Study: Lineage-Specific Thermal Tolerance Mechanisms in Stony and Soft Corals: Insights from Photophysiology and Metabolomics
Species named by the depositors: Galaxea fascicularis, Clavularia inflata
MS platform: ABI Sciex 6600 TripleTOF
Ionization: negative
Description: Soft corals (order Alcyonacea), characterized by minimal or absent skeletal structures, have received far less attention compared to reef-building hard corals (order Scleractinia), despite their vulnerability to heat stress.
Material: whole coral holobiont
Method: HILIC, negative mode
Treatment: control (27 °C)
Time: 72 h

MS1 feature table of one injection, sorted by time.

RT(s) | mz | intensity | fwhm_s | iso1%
155 | 953.506 | 3.7e3 | 4 | -
155 | 696.469 | 3.2e3 | 5 | -
155 | 1078.397 | 1.7e3 | 2 | -
155 | 909.553 | 2.5e4 | 4 | 41
155 | 677.118 | 2.1e4 | 2 | 38
155 | 521.284 | 1.8e4 | 4 | 23
155 | 636.419 | 1.8e4 | 3 | 33
155 | 134.890 | 1.7e4 | 24 | -
155 | 173.008 | 1.2e4 | 23 | -
155 | 905.523 | 6.2e3 | 5 | -
155 | 92.025 | 5.3e3 | 7 | -
155 | 136.891 | 5.1e3 | 13 | -
155 | 1003.486 | 4.3e3 | 3 | -
155 | 397.257 | 4.3e3 | 4 | -
155 | 1041.443 | 4.2e3 | 5 | -
155 | 1061.435 | 4.1e3 | 2 | 61
155 | 675.146 | 3.8e3 | 5 | -
155 | 666.467 | 3.6e3 | 3 | -
155 | 1065.435 | 2.9e3 | 6 | -
155 | 963.497 | 2.6e3 | 2 | -
155 | 134.625 | 2.0e3 | 7 | -
155 | 888.577 | 1.9e3 | 4 | -
156 | 730.462 | 2.5e4 | 3 | 53
156 | 613.235 | 1.7e4 | 2 | 21
156 | 243.061 | 1.5e4 | 5 | -
156 | 133.628 | 8.1e3 | 7 | -
156 | 172.020 | 8.0e3 | 6 | -
156 | 760.505 | 6.9e3 | 3 | 58
156 | 678.414 | 5.4e3 | 4 | -
156 | 701.161 | 5.0e3 | 2 | -
156 | 716.459 | 4.4e3 | 4 | -
156 | 579.258 | 3.9e3 | 6 | -
156 | 665.183 | 3.5e3 | 3 | -
156 | 553.515 | 3.3e3 | 4 | -
156 | 272.000 | 3.1e3 | 9 | -
156 | 889.579 | 2.3e3 | 6 | -
156 | 134.865 | 2.2e3 | 11 | -
156 | 132.867 | 1.9e3 | 4 | -
156 | 651.202 | 1.9e4 | 4 | 40
156 | 553.264 | 1.5e4 | 4 | 20
